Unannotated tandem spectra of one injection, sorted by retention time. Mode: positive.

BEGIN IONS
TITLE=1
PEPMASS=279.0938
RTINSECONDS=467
98.9750 100
279.0949 76
159.0316 54
158.9966 53
149.0229 48
201.0444 36
219.0553 25
219.0921 8
205.0851 4
219.0176 3
END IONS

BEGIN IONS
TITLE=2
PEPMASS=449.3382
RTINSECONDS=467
449.3394 100
59.0629 50
350.3522 2
END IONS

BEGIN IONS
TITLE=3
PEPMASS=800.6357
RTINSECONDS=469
800.6268 100
603.5353 68
744.5477 26
184.0719 7
798.0729 6
392.2846 5
740.4688 4
659.6008 3
742.5748 3
307.1087 2
END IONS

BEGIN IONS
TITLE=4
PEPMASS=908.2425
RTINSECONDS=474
908.2348 100
823.6682 33
355.0697 14
371.0990 13
445.1176 11
764.5859 10
341.0133 7
281.0532 7
429.0834 6
846.6534 3
297.0782 3
266.9991 2
429.1004 2
519.1424 2
223.0641 2
503.1048 1
764.5502 1
END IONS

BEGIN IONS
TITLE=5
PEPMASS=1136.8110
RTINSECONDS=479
1136.8009 100
632.6332 75
1118.8057 70
650.6513 28
1118.7560 26
794.7068 11
614.6141 10
956.7363 10
264.2685 9
617.5068 8
974.7462 7
812.7187 6
618.5118 5
974.7710 4
823.6879 4
794.6730 4
1106.1957 3
END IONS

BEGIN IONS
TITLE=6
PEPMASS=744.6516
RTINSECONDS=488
744.6458 100
603.5310 50
184.0750 28
629.5632 22
603.5688 20
100.1124 15
428.3257 13
430.3486 12
525.2952 11
643.5247 9
337.2817 6
471.3599 5
343.2058 4
709.5146 4
185.0737 3
643.5421 2
400.2191 2
END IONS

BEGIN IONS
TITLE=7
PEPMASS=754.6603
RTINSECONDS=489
719.6286 100
481.3880 62
577.5115 58
737.6224 29
719.5958 28
577.5366 17
455.3679 15
363.2877 14
613.5183 13
393.2912 12
339.2906 12
313.2735 9
565.4902 6
312.3025 6
737.6451 6
737.6721 4
END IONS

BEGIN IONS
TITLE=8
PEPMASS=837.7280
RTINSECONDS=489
778.6091 100
654.6161 49
835.0081 4
END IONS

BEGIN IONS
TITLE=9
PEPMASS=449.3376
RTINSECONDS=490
449.3421 100
59.0627 61
419.3492 7
419.3318 4
END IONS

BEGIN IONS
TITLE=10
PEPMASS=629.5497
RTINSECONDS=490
629.5488 100
265.2656 10
611.5796 7
387.2835 6
264.2647 4
263.2541 4
262.2469 2
389.3272 2
317.1386 2
77.0387 1
END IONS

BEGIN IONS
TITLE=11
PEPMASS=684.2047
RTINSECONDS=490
684.1989 100
429.0875 24
341.0154 15
355.0665 8
221.0840 6
281.0543 4
266.9980 3
207.0311 2
400.9819 2
616.1727 2
324.9879 2
429.1219 2
682.0475 2
341.0486 2
147.0634 1
489.0671 1
295.0924 1
73.0493 1
223.0685 1
489.0527 1
END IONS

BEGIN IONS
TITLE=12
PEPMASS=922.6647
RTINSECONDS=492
922.6594 100
837.6808 89
778.6179 11
778.5919 9
654.6055 7
887.7218 5
757.5605 5
577.5221 4
860.6721 3
905.6799 3
END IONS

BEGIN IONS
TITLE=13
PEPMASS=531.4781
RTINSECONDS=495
475.4192 100
419.3587 76
149.0585 46
167.0710 32
107.0482 32
419.3326 26
257.2177 11
223.1276 10
163.1125 7
473.9124 4
END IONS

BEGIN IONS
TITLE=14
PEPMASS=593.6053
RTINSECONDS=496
310.3121 100
327.3360 39
309.3387 7
310.3375 4
309.3201 4
END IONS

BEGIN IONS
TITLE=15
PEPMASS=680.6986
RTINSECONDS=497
663.4535 100
607.3843 25
551.3340 24
495.2660 20
680.6921 17
439.2258 6
607.4048 5
565.5204 4
607.4150 4
END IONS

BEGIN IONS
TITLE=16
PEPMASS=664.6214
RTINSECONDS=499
629.5477 100
341.3044 72
363.2863 69
647.5585 55
289.2501 17
271.2411 6
END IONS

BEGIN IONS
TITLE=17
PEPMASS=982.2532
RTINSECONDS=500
982.2598 100
371.0966 17
355.0670 15
445.1180 13
429.0839 11
341.0140 7
281.0506 5
519.1387 2
266.9942 2
297.0833 1
207.0294 1
299.0640 1
221.0893 1
503.0971 1
223.0586 1
669.5472 1
595.1371 1
862.5412 1
END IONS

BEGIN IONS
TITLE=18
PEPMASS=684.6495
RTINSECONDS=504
684.6490 100
666.6414 40
88.1133 18
648.6336 12
602.5298 5
648.6629 4
430.0800 3
300.2937 2
429.0826 2
619.5471 2
280.2628 2
682.4785 1
523.4425 1
264.2709 1
467.4100 1
END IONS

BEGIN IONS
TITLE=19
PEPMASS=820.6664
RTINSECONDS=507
820.6668 100
521.3862 27
785.6638 14
523.4094 14
601.5304 11
503.4055 9
743.6107 9
523.3868 6
601.5104 6
760.5803 5
785.6915 4
771.5768 4
603.5133 4
577.5115 4
503.4253 4
771.6132 3
523.4278 3
520.3906 3
803.6203 3
601.4864 2
803.7095 2
771.6418 2
521.3621 1
125.0944 1
603.5520 1
339.2914 1
184.0755 1
818.0485 1
END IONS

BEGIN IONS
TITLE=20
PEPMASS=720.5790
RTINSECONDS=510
720.5793 100
579.5345 28
404.3175 21
605.5422 20
703.4916 4
432.3508 4
338.2634 2
703.5381 2
685.6906 2
579.5734 2
685.5881 1
313.1385 1
END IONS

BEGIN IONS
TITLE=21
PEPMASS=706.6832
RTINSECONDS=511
706.6735 100
463.3924 13
628.6193 10
629.5435 9
59.0629 9
519.4564 6
409.3546 6
489.4029 6
294.2829 2
630.5992 2
377.2503 1
END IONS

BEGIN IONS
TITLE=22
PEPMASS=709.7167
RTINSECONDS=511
709.7088 100
88.1122 28
627.5437 17
604.6105 13
650.1399 10
88.1238 6
END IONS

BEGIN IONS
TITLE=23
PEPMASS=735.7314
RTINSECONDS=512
735.7321 100
630.6208 22
88.1129 21
264.2663 13
648.6321 12
727.1398 5
630.5886 3
648.6542 2
184.0698 2
END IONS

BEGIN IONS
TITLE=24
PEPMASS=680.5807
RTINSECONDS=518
680.5740 100
663.4535 82
607.3907 23
575.5037 20
407.3162 18
551.3278 18
495.2645 17
383.3147 13
439.2042 4
521.4563 2
409.3295 2
END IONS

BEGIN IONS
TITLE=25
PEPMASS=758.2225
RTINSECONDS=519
758.2209 100
281.0504 16
503.1056 12
429.0875 8
341.0171 7
415.0352 5
355.0687 5
221.0827 3
147.0649 2
207.0314 2
326.9644 1
184.0727 1
295.1022 1
266.9978 1
741.1996 1
755.8026 1
END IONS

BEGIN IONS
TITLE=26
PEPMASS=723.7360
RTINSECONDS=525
723.7324 100
706.4944 41
88.1114 29
618.6108 26
608.5583 11
636.6244 9
580.3627 7
663.4667 6
688.6290 3
663.5061 3
608.5818 3
706.5446 2
59.0630 2
625.5245 2
603.5350 2
264.2635 2
END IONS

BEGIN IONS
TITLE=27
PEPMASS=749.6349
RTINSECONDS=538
632.6315 100
749.6362 35
650.6483 25
264.2681 20
732.6306 5
614.6197 4
59.0645 4
282.2794 3
614.6402 3
END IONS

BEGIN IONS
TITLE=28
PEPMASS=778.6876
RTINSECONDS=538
743.6173 100
473.3298 31
221.0480 15
575.5074 14
761.6293 13
461.2961 8
88.1137 6
725.6235 5
725.5995 5
760.6486 5
731.5662 4
193.0160 3
END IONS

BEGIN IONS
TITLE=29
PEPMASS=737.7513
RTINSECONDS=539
737.7482 100
702.5729 44
88.1132 31
720.5260 26
632.6411 21
432.2808 17
179.0008 12
720.5883 11
579.5400 11
431.2795 11
439.3741 10
180.0014 9
438.3588 9
684.5672 8
650.6492 4
604.5385 4
548.4808 3
548.4677 3
520.4240 3
600.4950 2
263.2676 2
491.3805 2
440.3609 2
677.5342 2
547.4691 2
194.9980 1
720.4744 1
703.0292 1
END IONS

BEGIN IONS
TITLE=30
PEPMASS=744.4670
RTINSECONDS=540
599.5048 100
744.4675 67
272.9247 20
603.5393 17
609.1941 10
591.1702 6
600.5255 6
727.6132 5
600.5062 5
310.3038 4
184.0732 4
END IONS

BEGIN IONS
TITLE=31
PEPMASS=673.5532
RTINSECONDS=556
638.6172 100
358.3389 12
640.6273 11
673.5574 5
639.6132 5
END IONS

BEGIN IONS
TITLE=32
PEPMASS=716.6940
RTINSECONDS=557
716.6892 100
59.0629 37
601.5157 7
616.1467 1
END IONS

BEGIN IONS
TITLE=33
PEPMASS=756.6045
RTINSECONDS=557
756.6073 100
696.5861 41
337.2403 24
397.2933 3
END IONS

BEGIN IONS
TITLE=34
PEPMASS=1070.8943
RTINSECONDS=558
680.6211 100
1070.8976 92
413.2659 81
END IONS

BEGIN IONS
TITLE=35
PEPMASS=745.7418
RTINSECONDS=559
745.7360 100
88.1132 51
630.5545 5
604.5471 5
184.0721 5
680.6317 3
727.6976 3
667.4985 2
604.5672 2
END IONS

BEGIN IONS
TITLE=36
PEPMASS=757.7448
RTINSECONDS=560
757.7452 100
100.1125 21
697.5881 17
337.2415 9
338.2404 5
755.3432 3
83.0865 2
697.6693 1
281.0521 1
184.0708 1
696.5753 1
429.0895 1
END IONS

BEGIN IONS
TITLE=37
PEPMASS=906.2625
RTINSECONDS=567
906.2549 100
429.0851 14
355.0670 12
341.0172 6
221.0817 4
281.0504 2
889.2399 2
415.0484 1
266.9955 1
897.7537 1
207.0312 1
503.1202 1
577.1259 1
605.5068 1
503.1026 1
889.7415 1
821.6497 1
651.1662 1
400.9796 1
END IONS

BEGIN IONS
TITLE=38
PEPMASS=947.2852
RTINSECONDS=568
947.2833 100
717.6096 9
59.0607 4
916.4027 3
END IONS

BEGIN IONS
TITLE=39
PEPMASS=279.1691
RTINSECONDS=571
98.9758 100
159.0324 55
158.9964 54
149.0225 33
219.0556 29
201.0459 18
219.0910 11
54.9895 3
END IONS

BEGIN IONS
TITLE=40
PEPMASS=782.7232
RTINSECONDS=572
782.7269 100
747.6104 73
551.4932 59
579.5438 33
88.1117 32
551.5153 32
495.4507 31
184.0698 29
699.4999 18
722.8488 14
577.5384 12
523.4740 12
598.4991 8
END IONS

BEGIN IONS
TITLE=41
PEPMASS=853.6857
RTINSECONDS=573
853.6857 100
771.6324 8
836.6685 7
836.7106 3
771.6176 3
771.6617 3
59.0599 3
818.7058 3
788.5862 2
615.4995 2
818.6660 2
531.4163 2
845.2055 2
835.8227 2
556.4509 2
818.6432 2
580.4922 2
580.5203 2
571.4727 2
558.4539 2
534.4579 2
299.1930 2
802.6355 1
579.4853 1
551.4821 1
769.6311 1
768.6603 1
559.4440 1
END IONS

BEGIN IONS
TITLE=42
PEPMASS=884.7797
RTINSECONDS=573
575.5040 100
573.4881 82
867.7020 36
866.7538 14
601.5158 12
599.4993 12
625.5247 11
88.1121 11
867.6694 9
528.5067 7
744.6559 7
579.5261 7
866.7834 6
339.2938 5
602.5129 5
653.5490 5
600.4901 4
786.7364 3
711.5377 3
601.5404 3
653.5840 3
616.5013 3
END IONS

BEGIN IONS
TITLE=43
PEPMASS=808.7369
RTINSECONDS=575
808.7305 100
577.5172 41
551.5034 16
88.1135 15
773.6165 9
523.4701 7
757.5920 5
605.5485 5
467.4017 5
549.4792 4
625.5192 4
579.5276 4
519.4415 4
791.6988 3
535.3442 3
575.5133 3
547.4649 2
806.1442 2
749.5555 2
253.0209 2
773.6777 2
749.5072 2
491.3964 2
184.0734 2
791.6213 1
547.4836 1
521.4587 1
495.4377 1
END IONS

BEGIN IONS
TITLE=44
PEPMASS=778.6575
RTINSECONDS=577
743.6211 100
778.6603 87
473.3288 27
221.0483 17
761.6389 13
725.6099 10
461.2948 5
769.6191 4
193.0150 4
237.0432 4
760.7473 3
713.5988 3
END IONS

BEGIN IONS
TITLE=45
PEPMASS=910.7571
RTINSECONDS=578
910.7487 100
601.5180 39
893.7270 15
599.5013 14
875.7023 5
88.1132 5
875.7449 4
893.6396 4
593.2579 3
907.8474 3
895.7284 3
831.5512 3
817.4979 2
611.4607 2
895.7576 2
863.5795 2
575.5453 2
609.4526 2
591.4388 2
850.5596 1
339.2864 1
729.5610 1
861.6737 1
893.6844 1
613.4944 1
599.4763 1
END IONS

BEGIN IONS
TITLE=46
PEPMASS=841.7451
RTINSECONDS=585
496.4424 100
495.4413 77
824.6930 36
568.4428 34
624.5022 34
596.4731 15
567.4374 15
623.5042 11
293.2250 9
311.2353 8
764.4943 8
576.5012 6
312.2405 6
371.1003 6
575.4957 6
602.5112 6
839.0134 6
355.0694 5
595.4728 4
544.4432 4
600.5134 4
545.4395 4
294.2314 4
626.5471 4
356.0730 4
541.4136 3
END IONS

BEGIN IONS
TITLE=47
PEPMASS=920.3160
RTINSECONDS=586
920.3093 100
620.5226 13
295.1053 11
221.0818 10
369.1113 9
619.5247 7
838.6281 7
577.5358 6
207.0251 6
601.5275 6
903.7503 5
885.7872 5
605.5609 5
902.7457 5
597.4739 5
860.6040 5
605.5359 4
603.5389 4
369.1284 4
885.7563 3
598.4857 3
281.0534 3
621.5308 3
625.5035 2
735.6609 2
263.2360 2
651.5432 2
903.7794 2
END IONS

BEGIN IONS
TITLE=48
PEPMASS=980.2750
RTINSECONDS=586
980.2749 100
963.7231 19
429.0855 10
281.0516 7
355.0710 6
503.1129 5
655.4930 3
503.0960 3
221.0808 2
341.0159 2
207.0293 2
415.0378 2
295.1063 1
291.2316 1
963.2343 1
415.0157 1
415.0488 1
369.1209 1
963.6777 1
898.6890 1
489.0827 1
147.0653 1
341.0520 1
END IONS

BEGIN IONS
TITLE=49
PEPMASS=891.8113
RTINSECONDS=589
618.5099 100
578.5220 82
874.7556 73
592.5013 62
577.5211 47
617.5164 44
591.4995 41
831.6590 10
848.6948 10
315.1939 8
856.7557 8
888.8873 7
604.5370 6
809.6813 6
603.5272 6
856.7197 6
576.5134 6
809.6394 5
617.5495 5
606.5506 5
575.4999 5
590.4813 4
809.6521 4
END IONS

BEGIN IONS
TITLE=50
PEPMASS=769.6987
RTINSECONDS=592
769.7031 100
495.4340 16
552.4999 13
580.5255 11
524.4641 11
496.4344 10
469.4196 9
551.4918 9
470.4206 8
468.4171 7
550.4896 6
497.4444 6
494.4286 6
579.5162 5
498.4497 4
578.5247 4
523.4659 4
467.4157 3
493.4196 3
523.4476 3
525.4852 3
466.4015 2
628.5293 2
522.4568 2
526.4857 2
553.5063 2
579.5469 2
554.5075 1
END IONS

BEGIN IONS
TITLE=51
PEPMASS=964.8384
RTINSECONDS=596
964.8311 100
88.1121 11
603.5347 2
656.5009 1
824.6932 1
291.2339 1
824.7198 1
961.7317 1
653.5706 1
947.7913 1
904.6333 1
824.6666 1
797.6821 1
END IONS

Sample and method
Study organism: Homo sapiens
Study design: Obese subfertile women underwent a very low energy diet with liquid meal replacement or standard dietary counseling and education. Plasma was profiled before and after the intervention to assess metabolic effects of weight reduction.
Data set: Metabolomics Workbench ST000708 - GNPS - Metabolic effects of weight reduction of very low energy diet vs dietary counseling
